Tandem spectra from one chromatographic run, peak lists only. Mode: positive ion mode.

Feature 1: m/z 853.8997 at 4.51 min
**abundant [above 30% of base peak]** 237.121 265.119 648.307 853.896
**less abundant [5-30%]** 110.070 120.080 235.118 246.146 446.217 489.725 497.213 511.247 525.744 589.263 598.287 599.284 599.790 647.813 651.811 794.869 795.359 844.398

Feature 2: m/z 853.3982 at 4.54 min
**abundant [above 30% of base peak]** 110.070 228.133 235.121 237.121 265.116 647.806 853.406
**less abundant [5-30%]** 120.081 166.061 172.107 238.126 412.184 489.724 599.292 599.785 648.318 648.822 685.325 697.319 721.325 721.843 794.854

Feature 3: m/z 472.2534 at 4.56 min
**abundant [above 30% of base peak]** 472.251
**less abundant [5-30%]** 110.069 132.084 160.993 201.122 218.105 284.135 293.142 297.174 298.087 303.111 323.652 339.114 342.192 353.183 357.100 381.172 384.193 399.202 410.208 447.229 469.753

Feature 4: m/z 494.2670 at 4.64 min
**abundant [above 30% of base peak]** 120.084 494.269
**less abundant [5-30%]** 110.070 129.098 133.085 136.073 155.075 157.133 161.064 171.090 213.085 226.156 233.070 257.100 261.089 272.108 361.142 410.958 426.198 467.698 481.219 491.277

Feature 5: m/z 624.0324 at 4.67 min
**abundant [above 30% of base peak]** 622.029
**less abundant [5-30%]** 540.005
**low abundance [below 5%]** 393.969 415.969 455.987 475.991 477.988 558.014 624.032

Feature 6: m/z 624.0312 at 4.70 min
**abundant [above 30% of base peak]** 622.029
**less abundant [5-30%]** 540.004
**low abundance [below 5%]** 393.970 413.978 415.974 455.985 475.992 477.989 558.017 624.030

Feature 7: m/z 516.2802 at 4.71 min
**abundant [above 30% of base peak]** 516.278
**less abundant [5-30%]** 110.070 112.087 141.070 143.083 194.048 297.170 307.116 339.964 342.173 365.687 370.070 403.280 409.197 423.175 431.862 434.758 444.459 458.230 459.693 506.229 514.286

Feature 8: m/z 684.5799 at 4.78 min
**abundant [above 30% of base peak]** 110.072 622.027
**less abundant [5-30%]** 104.049 120.080 129.100 157.134 159.091 165.102 201.118 213.084 247.137 261.086 300.149 330.882 340.196 552.750 571.252 588.811 601.312 603.269 623.025 627.276

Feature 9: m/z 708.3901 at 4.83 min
**abundant [above 30% of base peak]** 120.078 129.102 216.132 233.163 261.158
**less abundant [5-30%]** 185.128 186.088 187.107 198.091 213.082 215.136 240.131 244.123 357.177 387.198 397.202 398.200 419.224 498.256 502.289 509.258 611.339

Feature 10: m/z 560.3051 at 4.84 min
**abundant [above 30% of base peak]** 560.306
**less abundant [5-30%]** 129.102 130.105 141.103 146.067 173.125 174.066 185.091 185.126 191.082 204.100 213.090 214.167 224.065 226.159 243.132 391.729 410.974 459.722 527.219 557.309 557.804

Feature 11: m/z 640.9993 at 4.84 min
**abundant [above 30% of base peak]** 110.071 120.082 129.101 212.147 213.081 227.105 230.106 231.120 240.119 252.143 256.160 538.016 602.020 608.336 622.031 637.958 638.305
**less abundant [5-30%]** 185.142 285.189 334.988 453.407 626.334

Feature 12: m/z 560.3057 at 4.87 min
**abundant [above 30% of base peak]** 110.071 129.100 143.081 146.097 173.125 183.109 185.096 187.102 199.177 201.125 209.102 213.086 226.115 226.156 255.148 276.115 297.146 400.262 414.269 441.197 557.810 560.303

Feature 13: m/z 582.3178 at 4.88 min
**abundant [above 30% of base peak]** 582.320
**less abundant [5-30%]** 110.067 129.101 156.072 186.080 187.112 187.140 216.099 226.149 229.125 238.089 240.132 251.155 287.139 364.680 417.223 426.210 462.963 480.110 522.937 558.024 579.312

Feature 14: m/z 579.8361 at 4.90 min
**abundant [above 30% of base peak]** 129.096 133.060 136.073 137.075 159.094 173.086 188.975 215.140 226.149 260.806 284.138 284.216 327.682 338.176 342.238 381.131 387.177 390.151 402.118 406.151 467.207 497.222

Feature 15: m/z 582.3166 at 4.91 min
**abundant [above 30% of base peak]** 582.319
**less abundant [5-30%]** 110.069 120.079 129.103 159.090 187.098 201.121 213.157 226.151 229.158 342.181 349.963 356.141 391.163 398.248 404.221 427.180 454.255 460.768 472.263 480.813 558.015

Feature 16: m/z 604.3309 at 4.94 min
**abundant [above 30% of base peak]** 604.332
**less abundant [5-30%]** 110.071 120.081 136.074 166.063 173.074 224.139 262.119 273.139 321.671 332.197 349.889 409.910 428.428 436.228 467.892 470.264 538.932 563.943 594.732 601.319 602.010

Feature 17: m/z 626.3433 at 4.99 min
**abundant [above 30% of base peak]** 623.031 624.030 626.348
**less abundant [5-30%]** 393.968 475.996 476.998 479.985 541.004 541.999 558.025 559.019 623.337
**low abundance [below 5%]** 110.070 226.152 292.937 331.961 352.980 447.275 477.992 499.436 560.005 622.026

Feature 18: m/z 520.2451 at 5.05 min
**abundant [above 30% of base peak]** 136.076 166.061 192.100 235.118 237.122 257.137
**less abundant [5-30%]** 110.070 137.081 143.121 162.103 193.094 212.122 238.126 241.102 285.128 327.203 337.203 341.390 363.138 364.182 383.185 415.416

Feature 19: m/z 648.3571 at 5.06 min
**abundant [above 30% of base peak]** 648.356
**less abundant [5-30%]** 110.071 120.078 129.101 168.113 171.078 187.065 202.137 208.025 213.081 215.170 226.158 286.146 291.142 323.175 325.190 359.899 464.154 486.229 502.223 537.228 546.275

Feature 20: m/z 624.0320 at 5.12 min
**abundant [above 30% of base peak]** 622.029
**less abundant [5-30%]** 540.005
**low abundance [below 5%]** 393.970 455.986 475.992 477.988 558.016 624.033

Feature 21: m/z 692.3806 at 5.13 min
**abundant [above 30% of base peak]** 110.073 129.101 520.000 540.003 541.011 582.009 602.016 649.978 692.389
**less abundant [5-30%]** 181.062 312.729 358.842 379.193 455.980 478.004 512.878 532.722 591.296 603.032 606.570 650.975 668.000

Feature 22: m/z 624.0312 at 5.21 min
**abundant [above 30% of base peak]** 622.028
**less abundant [5-30%]** 540.005
**low abundance [below 5%]** 393.970 475.991 477.988 558.015 624.032

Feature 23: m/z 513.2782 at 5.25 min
**abundant [above 30% of base peak]** 511.608 513.278
**less abundant [5-30%]** 144.077 156.097 159.045 166.058 170.098 181.101 189.048 191.082 201.123 209.103 226.170 277.097 319.114 332.172 390.779 410.127 427.226 475.213 511.272 511.350

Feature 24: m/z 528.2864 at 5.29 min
**abundant [above 30% of base peak]** 528.290
**less abundant [5-30%]** 129.099 144.076 147.073 151.055 174.069 196.077 232.147 233.085 263.129 277.091 303.160 311.927 364.931 397.220 400.412 416.130 521.791 523.315 525.948 526.292 526.626

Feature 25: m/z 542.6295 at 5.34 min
**abundant [above 30% of base peak]** 540.958 542.624
**less abundant [5-30%]** 102.050 120.080 122.068 124.075 127.089 139.039 144.078 155.103 167.064 213.080 219.083 240.114 244.843 343.065 347.139 366.175 368.864 433.932 527.717 540.619

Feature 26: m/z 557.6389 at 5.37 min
**abundant [above 30% of base peak]** 110.071 112.037 129.100 131.066 144.077 159.082 177.109 189.041 266.156 291.893 311.670 332.291 374.047 491.246 508.555 530.835 539.787 555.297 555.324 555.632 555.968 557.641

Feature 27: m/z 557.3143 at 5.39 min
**abundant [above 30% of base peak]** 102.069 110.069 133.086 144.077 155.101 166.087 173.062 177.112 209.838 262.118 285.132 313.024 367.974 415.087 427.147 449.509 460.235 521.945 533.737 538.936 555.294 555.633

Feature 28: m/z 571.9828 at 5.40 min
**abundant [above 30% of base peak]** 570.308 571.978
**less abundant [5-30%]** 120.083 133.088 136.071 144.076 185.126 205.082 210.094 213.088 226.155 228.123 271.202 321.127 321.215 356.137 441.234 444.018 454.243 538.230 540.966 569.980

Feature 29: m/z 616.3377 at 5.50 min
**abundant [above 30% of base peak]** 616.344
**less abundant [5-30%]** 110.073 119.075 120.039 133.082 155.079 159.087 166.060 166.087 188.103 235.119 275.093 353.204 412.191 477.985 494.281 574.264 586.755 592.550 613.995 614.335 614.678

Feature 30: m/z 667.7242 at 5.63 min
**abundant [above 30% of base peak]** 622.027
**less abundant [5-30%]** 102.066 110.070 120.077 124.080 129.105 133.085 136.075 144.077 146.091 177.109 201.123 216.098 217.140 229.135 233.167 249.123 312.134 329.175 540.013 623.029 647.029

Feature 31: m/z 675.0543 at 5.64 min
**abundant [above 30% of base peak]** 102.069 110.070 129.104 136.075 144.076 166.089 167.087 177.110 199.105 201.122 675.047
**less abundant [5-30%]** 120.058 133.083 217.131 221.133 251.152 259.089 404.380 463.284 478.298 540.760 604.729

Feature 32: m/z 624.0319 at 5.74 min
**abundant [above 30% of base peak]** 622.029
**less abundant [5-30%]** 477.988 540.004
**low abundance [below 5%]** 393.970 413.975 455.985 475.992 558.016 624.032

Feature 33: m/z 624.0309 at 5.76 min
**abundant [above 30% of base peak]** 622.028
**less abundant [5-30%]** 540.006
**low abundance [below 5%]** 393.970 455.987 475.993 477.989 558.015 624.033

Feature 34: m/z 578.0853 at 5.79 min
**abundant [above 30% of base peak]** 102.067 124.081 133.085 177.110 196.083
**less abundant [5-30%]** 146.092 155.103 166.088 174.069 175.076 188.102 199.090 201.119 212.133 218.220 221.134 240.138 349.177 450.657 525.284 535.726 576.346

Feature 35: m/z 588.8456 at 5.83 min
**abundant [above 30% of base peak]** 102.066 133.084 177.111 464.215 465.222
**less abundant [5-30%]** 129.099 134.084 144.076 146.094 166.091 170.977 221.142 261.176 343.172 392.199 406.207 407.215 421.232 447.223 466.230 554.910 558.022

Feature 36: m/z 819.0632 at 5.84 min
**abundant [above 30% of base peak]** 110.070 120.079 171.111 199.104 318.165
**less abundant [5-30%]** 129.098 181.102 209.105 221.112 258.138 266.122 282.148 300.153 319.168 337.194 365.194 437.228 465.227 465.237 522.225 622.296 757.345

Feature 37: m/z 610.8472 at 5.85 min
**abundant [above 30% of base peak]** 102.067 124.079 133.085 166.085 177.111 210.110
**less abundant [5-30%]** 120.076 140.027 144.076 151.058 160.043 180.104 183.063 188.105 199.135 203.149 243.118 248.116 350.895 356.171 481.269 569.314

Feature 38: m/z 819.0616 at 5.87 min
**abundant [above 30% of base peak]** 120.079 171.112 199.107 221.112 318.165 436.228
**less abundant [5-30%]** 110.070 181.105 200.110 203.100 209.105 258.110 282.143 300.153 319.169 337.198 338.200 365.191 437.234 465.230 622.292 813.062

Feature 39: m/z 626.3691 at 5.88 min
**abundant [above 30% of base peak]** 623.032 624.030
**less abundant [5-30%]** 110.071 124.079 133.086 136.075 144.077 177.110 456.990 540.001 541.003 559.021
**low abundance [below 5%]** 120.080 122.061 131.063 146.089 199.101 199.122 232.131 306.151 525.286 542.005

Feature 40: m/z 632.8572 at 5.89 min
**abundant [above 30% of base peak]** 102.067 133.085 144.075 177.111
**less abundant [5-30%]** 117.089 124.080 146.093 155.100 166.089 171.112 178.113 188.102 190.111 196.087 199.128 221.139 437.230 551.313 560.301 565.248 631.344 632.852

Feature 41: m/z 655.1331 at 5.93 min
**abundant [above 30% of base peak]** 102.066 124.079 133.085 144.076 146.093 166.089 177.110
**less abundant [5-30%]** 111.073 117.086 129.098 136.075 155.097 161.046 168.105 174.072 188.107 196.085 210.113 221.137 331.168 507.280 525.278

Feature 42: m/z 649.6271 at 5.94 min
**abundant [above 30% of base peak]** 102.064 110.069 124.078 133.085 136.074 144.074 155.095 166.089 177.114 210.115
**less abundant [5-30%]** 120.080 146.093 157.084 188.101 190.116 203.099 231.111 305.156 321.126 336.024 551.309 569.317

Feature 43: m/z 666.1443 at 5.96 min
**abundant [above 30% of base peak]** 102.068 124.079 133.085 144.076 166.090 177.112 622.026
**less abundant [5-30%]** 117.095 129.099 137.056 146.094 155.097 157.087 175.101 178.116 210.113 219.119 221.136 232.125 243.124 254.144 530.267

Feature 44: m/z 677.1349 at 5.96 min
**abundant [above 30% of base peak]** 102.066 133.085 146.094 177.111
**less abundant [5-30%]** 124.080 144.075 146.070 155.099 166.089 168.104 188.100 205.072 210.111 219.115 221.136 254.144 265.160 375.196 481.255 601.324 675.614 677.131

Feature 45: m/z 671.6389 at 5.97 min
**abundant [above 30% of base peak]** 102.066 133.084 144.076 146.093 166.090 177.111 188.100 221.138
**less abundant [5-30%]** 129.102 155.095 165.082 190.117 196.089 199.123 210.112 232.132 239.144 254.144 262.122 287.145 623.024 657.357

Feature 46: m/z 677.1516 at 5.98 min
**abundant [above 30% of base peak]** 102.066 124.080 133.085 144.075 177.112
**less abundant [5-30%]** 117.087 134.090 146.092 152.061 161.041 166.088 168.112 190.117 199.127 210.115 221.135 232.128 233.076 247.128 328.183 525.288 675.367

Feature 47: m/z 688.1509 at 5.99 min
**abundant [above 30% of base peak]** 102.067 124.079 133.085 144.075 146.094 177.112
**less abundant [5-30%]** 111.072 117.094 131.070 155.097 166.089 168.106 188.104 199.122 221.143 240.140 372.179 419.218 523.288 525.293 540.005 686.634

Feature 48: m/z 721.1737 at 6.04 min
**abundant [above 30% of base peak]** 124.081 133.086 144.075 146.093 155.097 177.111
**less abundant [5-30%]** 102.068 113.060 131.064 166.089 168.104 174.072 175.092 188.104 199.127 218.099 221.137 232.127 265.165 701.389 719.396 719.659

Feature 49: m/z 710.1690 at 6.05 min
**abundant [above 30% of base peak]** 102.067 124.080 133.085 144.076 177.111 210.114
**less abundant [5-30%]** 129.099 146.093 155.100 161.044 166.091 167.098 168.107 183.059 199.096 199.127 221.138 232.128 233.066 254.143 437.237 708.651

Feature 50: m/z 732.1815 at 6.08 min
**abundant [above 30% of base peak]** 102.067 124.080 133.085 146.093 155.098 166.089 177.112
**less abundant [5-30%]** 113.060 117.094 129.101 131.070 134.088 144.075 168.105 193.115 210.113 213.087 221.138 232.125 254.140 331.169 730.654

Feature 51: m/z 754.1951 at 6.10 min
**abundant [above 30% of base peak]** 102.067 133.086 144.076 146.095 177.112
**less abundant [5-30%]** 115.075 117.092 124.080 129.102 134.087 155.099 166.088 188.103 191.768 199.123 210.115 221.138 235.787 243.147 254.140 479.246 752.663

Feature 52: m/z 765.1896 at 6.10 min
**abundant [above 30% of base peak]** 102.068 133.086 144.075 177.111 765.181
**less abundant [5-30%]** 113.058 117.090 124.081 131.069 146.094 155.099 166.089 168.106 175.094 188.100 210.116 221.137 235.793 254.143 265.159 331.173 758.428

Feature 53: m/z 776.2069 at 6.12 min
**abundant [above 30% of base peak]** 102.066 124.079 133.085 144.076 146.093 155.099 166.089 177.111 188.104 232.125
**less abundant [5-30%]** 129.101 134.090 136.074 161.064 168.106 175.095 178.117 210.115 221.137 262.119 331.172 774.679

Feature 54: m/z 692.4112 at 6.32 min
**abundant [above 30% of base peak]** 102.067 124.079 133.086 144.076 146.092 177.111
**less abundant [5-30%]** 137.064 143.066 155.097 166.088 175.084 188.101 221.135 232.126 233.073 248.089 251.043 251.083 254.149 277.104 649.992 650.997

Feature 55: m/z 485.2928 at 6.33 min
**abundant [above 30% of base peak]** 102.067 124.078 126.043 131.061 133.087 146.092 152.059 161.045 166.087 174.072 177.111 188.101 233.068 249.123 262.126
**less abundant [5-30%]** 175.084 189.042 196.085 231.051 251.079 336.158 460.244

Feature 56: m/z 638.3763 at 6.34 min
**abundant [above 30% of base peak]** 102.066 124.079 133.085 144.076 146.093 166.088 177.111
**less abundant [5-30%]** 117.092 131.071 134.088 139.032 155.099 168.106 174.068 188.103 190.117 210.116 221.137 262.125 277.092 481.259 613.345

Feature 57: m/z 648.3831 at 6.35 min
**abundant [above 30% of base peak]** 102.066 124.080 133.085 144.076 146.093 177.112
**less abundant [5-30%]** 117.090 155.098 166.088 168.106 178.115 188.102 190.121 199.093 199.125 210.115 221.137 232.129 265.162 437.230 463.248 613.344

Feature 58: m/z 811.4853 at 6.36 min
**abundant [above 30% of base peak]** 102.067 124.080 133.085 146.092 168.111 177.112 188.102
**less abundant [5-30%]** 129.103 136.074 144.078 166.088 178.111 196.084 199.090 221.119 221.139 225.112 232.127 449.230 471.748 809.219 809.955

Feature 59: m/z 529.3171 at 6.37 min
**abundant [above 30% of base peak]** 102.066 124.080 133.085 174.072 177.111 196.086
**less abundant [5-30%]** 131.056 139.049 144.075 145.014 146.093 152.059 188.101 189.042 199.088 210.112 227.103 233.068 262.126 277.099 284.137 419.215

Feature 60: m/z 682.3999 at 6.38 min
**abundant [above 30% of base peak]** 102.066 133.085 144.076 166.090 177.112 188.101 210.114
**less abundant [5-30%]** 124.079 131.068 139.030 146.094 155.098 168.105 175.088 221.136 232.128 233.069 254.140 393.210 437.232 622.025 657.370

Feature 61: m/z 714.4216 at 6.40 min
**abundant [above 30% of base peak]** 102.066 124.080 133.085 144.076 146.092 166.089 177.111 188.101 210.116
**less abundant [5-30%]** 136.072 152.057 155.102 174.074 175.084 235.792 243.128 251.084 277.097 284.141 349.180 507.275 657.364

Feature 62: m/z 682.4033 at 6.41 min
**abundant [above 30% of base peak]** 102.066 124.079 133.085 144.076 146.093 166.090 177.110
**less abundant [5-30%]** 111.072 131.058 155.098 178.113 188.103 196.081 199.092 221.136 232.127 254.142 375.200 419.217 622.023 657.364 670.375

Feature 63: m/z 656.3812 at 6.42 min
**abundant [above 30% of base peak]** 102.066 124.079 133.086 144.075 146.092 166.088 177.110
**less abundant [5-30%]** 131.058 138.030 140.029 152.060 188.099 199.125 210.116 219.118 221.137 233.064 277.095 287.154 393.208 438.722 648.363

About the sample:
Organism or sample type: Homo sapiens
Mass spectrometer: maXis
Study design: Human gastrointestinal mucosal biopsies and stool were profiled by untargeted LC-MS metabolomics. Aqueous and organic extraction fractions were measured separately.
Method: aqueous extract, maXis
Material: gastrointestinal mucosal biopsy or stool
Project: Human dataset
Repository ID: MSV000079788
